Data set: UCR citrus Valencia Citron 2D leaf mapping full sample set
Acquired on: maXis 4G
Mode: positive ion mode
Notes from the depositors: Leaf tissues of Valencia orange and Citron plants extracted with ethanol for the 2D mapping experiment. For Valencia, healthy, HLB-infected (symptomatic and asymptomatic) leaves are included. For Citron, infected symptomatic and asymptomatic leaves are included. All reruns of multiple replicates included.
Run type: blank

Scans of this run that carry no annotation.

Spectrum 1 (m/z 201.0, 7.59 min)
89.9|37 90.0|44 102.0|51 116.0|160 118.0|37 123.0|44 126.0|41 131.0|43 131.9|45 132.0|75 132.9|35 134.0|62 142.0|40 143.5|38 151.0|44 154.0|44 155.0|35 159.9|65 160.0|188 160.2|48 160.9|84 161.0|57 166.0|53 170.0|59 176.0|43 177.0|37 178.0|125 178.0|999 179.0|158 195.0|47 196.0|60 201.0|122 201.0|43 201.1|100 201.1|41 201.2|48

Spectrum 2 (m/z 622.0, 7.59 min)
126.0|87 164.0|65 168.0|100 205.0|65 207.0|65 213.1|65 236.1|87 244.9|100 246.9|100 248.9|57 266.0|97 268.0|80 288.9|57 291.1|62 291.9|70 312.0|57 328.9|65 332.0|77 352.0|60 391.7|77 432.4|57 470.9|75 476.0|57 497.7|80 538.5|82 540.0|200 555.2|65 555.9|70 558.8|65 560.4|60 566.0|65 567.7|62 580.5|67 595.8|65 606.6|62 622.0|999

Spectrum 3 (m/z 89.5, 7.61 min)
86.0|53 87.0|999 87.5|53

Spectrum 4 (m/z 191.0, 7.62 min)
82.0|77 101.1|68 106.0|445 106.0|85 108.0|162 108.9|41 119.8|41 124.0|32 125.1|68 133.0|80 135.0|74 140.0|77 150.0|439 150.0|44 152.0|109 160.9|38 167.1|41 168.0|999 168.9|62 169.5|53 170.0|88 173.0|47 176.5|85 179.5|74 184.0|71 191.0|41 191.1|65

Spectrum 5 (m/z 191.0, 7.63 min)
81.0|62 106.0|512 107.0|60 107.9|73 108.0|146 124.0|55 131.9|37 137.0|86 142.0|44 145.0|66 150.0|999 156.0|44 157.6|68 161.6|60 168.0|986 168.0|53 169.0|93 170.0|304 174.0|49 186.0|139 188.0|42 188.5|62 191.0|33

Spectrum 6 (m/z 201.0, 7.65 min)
90.9|82 113.0|56 114.0|89 116.0|109 117.9|67 118.9|136 119.9|109 125.0|89 126.5|80 132.0|263 132.9|76 134.0|94 144.0|56 144.5|74 146.9|51 148.0|85 149.0|60 150.0|143 151.0|85 159.9|96 160.0|640 165.1|76 168.0|74 168.5|62 177.0|221 177.0|78 178.0|999 179.0|176 181.0|74 187.5|65 195.0|54 196.0|98 201.0|194 201.0|78 201.1|263 201.2|54

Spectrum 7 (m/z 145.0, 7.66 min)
122.0|999 124.0|48 132.0|131 145.0|509

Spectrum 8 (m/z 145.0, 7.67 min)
122.0|999 124.0|69 132.0|119 145.0|608

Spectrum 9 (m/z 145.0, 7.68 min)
122.0|999 124.0|70 132.0|132 145.0|581

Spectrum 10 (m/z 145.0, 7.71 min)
122.0|999 124.0|58 132.0|132 145.0|574

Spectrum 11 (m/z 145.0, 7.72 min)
122.0|999 124.0|72 132.0|127 145.0|596

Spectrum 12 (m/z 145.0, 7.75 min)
122.0|999 124.0|50 132.0|123 145.0|538

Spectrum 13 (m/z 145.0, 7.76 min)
122.0|999 124.0|53 132.0|109 145.0|603

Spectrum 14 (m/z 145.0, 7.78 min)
122.0|999 124.0|57 132.0|131 145.0|616

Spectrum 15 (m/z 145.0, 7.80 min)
122.0|999 124.0|70 132.0|152 145.0|503

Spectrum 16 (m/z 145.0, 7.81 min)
122.0|999 124.0|59 132.0|155 145.0|522

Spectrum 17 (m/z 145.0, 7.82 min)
122.0|999 124.0|73 132.0|136 145.0|506

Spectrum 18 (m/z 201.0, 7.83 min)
95.1|42 109.0|79 114.0|42 114.9|52 116.0|147 117.0|73 132.0|172 134.0|52 135.0|68 142.0|60 145.5|44 147.0|81 148.0|39 149.0|37 151.0|41 158.9|37 159.9|99 160.0|578 160.0|41 160.3|50 161.0|93 166.0|37 172.0|54 176.7|64 177.0|60 178.0|182 178.0|999 178.4|41 179.0|56 183.0|39 196.0|64 197.2|54 201.0|42 201.0|112 201.0|91 201.1|174

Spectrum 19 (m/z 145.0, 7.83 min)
122.0|999 124.0|57 132.0|118 145.0|505

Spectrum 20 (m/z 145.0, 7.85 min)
122.0|999 124.0|63 132.0|155 145.0|438

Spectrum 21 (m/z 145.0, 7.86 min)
122.0|999 124.0|71 132.0|126 145.0|519

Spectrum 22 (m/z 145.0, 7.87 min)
122.0|999 124.0|47 132.0|132 145.0|532

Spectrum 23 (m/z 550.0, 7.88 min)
95.0|97 116.0|229 134.0|400 163.0|110 167.1|114 176.0|141 218.1|123 225.4|128 226.5|114 226.9|114 239.0|101 265.1|128 283.5|154 306.2|114 319.9|145 346.8|110 352.0|128 381.0|101 385.1|106 399.3|106 409.0|132 424.8|101 437.0|158 439.5|110 444.3|141 445.4|114 471.8|136 472.3|150 476.8|141 492.3|163 502.3|110 507.3|106 527.0|999 527.5|189 531.5|114 538.5|246

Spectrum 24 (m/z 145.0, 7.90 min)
122.0|999 124.0|56 132.0|117 145.0|451

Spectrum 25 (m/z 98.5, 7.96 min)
86.0|72 86.9|30 87.0|692 87.5|36 90.9|34 95.0|38 95.0|22 96.0|364 96.5|38 97.0|72 98.4|22 98.5|999

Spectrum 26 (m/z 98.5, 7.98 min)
78.0|60 87.0|556 90.9|39 95.0|38 96.0|521 96.5|54 96.5|19 98.5|999

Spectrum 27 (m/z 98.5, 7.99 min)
86.5|26 87.0|403 87.5|19 90.9|21 95.5|39 96.0|543 96.5|17 97.0|23 98.5|999 98.6|17

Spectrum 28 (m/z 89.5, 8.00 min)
78.0|68 86.0|39 87.0|999 87.5|50

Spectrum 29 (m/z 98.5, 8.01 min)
78.0|37 86.0|28 87.0|350 87.1|13 87.5|46 88.0|32 89.5|46 90.0|17 90.5|23 90.9|15 95.0|21 95.5|12 96.0|397 96.5|25 98.5|999

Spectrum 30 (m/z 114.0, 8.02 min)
82.0|23 90.9|604 91.0|272 92.0|60 92.5|43 96.1|26 100.0|145 100.9|88 101.0|22 102.5|717 103.5|270 104.5|28 108.0|32 109.0|29 111.5|24 111.5|28 114.0|999 114.0|23

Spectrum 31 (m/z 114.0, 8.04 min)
83.0|20 90.9|321 91.0|192 91.5|20 92.0|45 94.5|19 100.0|152 100.9|108 101.0|20 101.0|29 101.9|19 102.5|461 103.0|51 103.5|70 104.0|27 104.5|32 108.5|19 109.0|17 110.5|17 110.5|18 111.5|59 114.0|999 114.0|19 114.1|54

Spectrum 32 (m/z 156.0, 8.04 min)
89.0|99 90.9|182 95.1|140 96.0|87 109.1|116 112.0|347 112.5|111 114.0|314 115.0|62 116.9|95 130.0|359 132.0|293 133.0|677 133.0|235 134.0|145 143.0|182 150.0|107 151.0|888 152.0|103 156.0|999

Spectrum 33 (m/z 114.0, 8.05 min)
90.9|269 91.0|158 92.0|54 94.5|21 94.5|20 100.0|96 100.9|48 101.0|28 101.3|24 102.5|569 103.0|42 103.5|215 104.0|73 109.0|57 110.5|27 111.3|27 111.5|34 114.0|999 114.1|17 114.1|38

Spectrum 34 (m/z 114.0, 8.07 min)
90.9|292 91.0|167 92.0|17 92.0|17 92.5|16 93.5|25 95.0|20 100.0|53 100.9|98 101.0|35 101.5|33 102.5|526 103.0|37 103.5|112 104.0|18 104.9|16 109.0|22 111.0|17 111.5|40 114.0|999 114.1|24

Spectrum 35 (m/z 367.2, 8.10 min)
81.1|128 135.0|111 179.0|184 181.0|222 182.9|98 183.0|132 197.0|371 199.0|137 199.0|179 199.9|102 201.0|222 214.9|141 215.0|999 216.0|341 217.0|273 218.9|111 221.7|111 228.0|98 231.0|615 233.0|888 235.0|205 237.0|137 271.2|120 282.0|154 283.8|115 285.1|132 299.1|102 303.1|295 303.9|98 305.1|115 308.9|98 317.1|162 320.8|145 328.1|141 336.1|141 367.2|444

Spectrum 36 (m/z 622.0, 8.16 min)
89.1|85 209.0|81 210.9|78 214.9|78 226.1|119 246.9|112 267.9|91 269.9|81 279.8|78 289.9|88 291.8|78 305.9|88 360.1|78 361.9|85 398.9|81 411.8|91 431.3|91 433.7|78 433.8|88 438.3|95 459.3|95 472.8|108 476.1|135 495.8|88 496.2|115 513.4|115 515.8|88 529.1|95 540.0|98 549.6|108 553.9|81 572.8|81 622.0|115 622.0|999 622.1|88 622.3|88

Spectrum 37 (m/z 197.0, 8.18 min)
125.0|44 126.0|65 130.0|78 130.0|72 133.0|141 141.0|42 143.0|42 150.0|99 151.0|185 153.0|42 156.0|580 157.0|50 158.0|42 163.5|57 172.0|48 173.0|86 174.0|103 174.0|999 176.0|53 192.0|78 195.1|46 197.2|63 197.2|48

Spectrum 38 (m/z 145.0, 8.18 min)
122.0|999 124.0|79 132.0|138 145.0|563

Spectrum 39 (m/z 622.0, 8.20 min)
205.9|106 222.9|75 247.9|140 248.9|164 288.9|79 303.1|99 319.0|103 327.2|75 354.0|82 376.9|106 397.0|75 399.9|89 409.3|75 409.9|82 414.0|92 416.0|72 423.3|127 456.0|89 470.9|89 494.6|120 496.0|75 504.8|75 506.8|75 514.2|82 518.3|86 534.8|75 537.7|75 539.1|86 539.6|89 540.0|103 559.5|82 579.8|133 602.4|82 613.0|99 621.9|154 622.0|999

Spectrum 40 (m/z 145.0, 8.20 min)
122.0|999 124.0|47 132.0|152 145.0|508
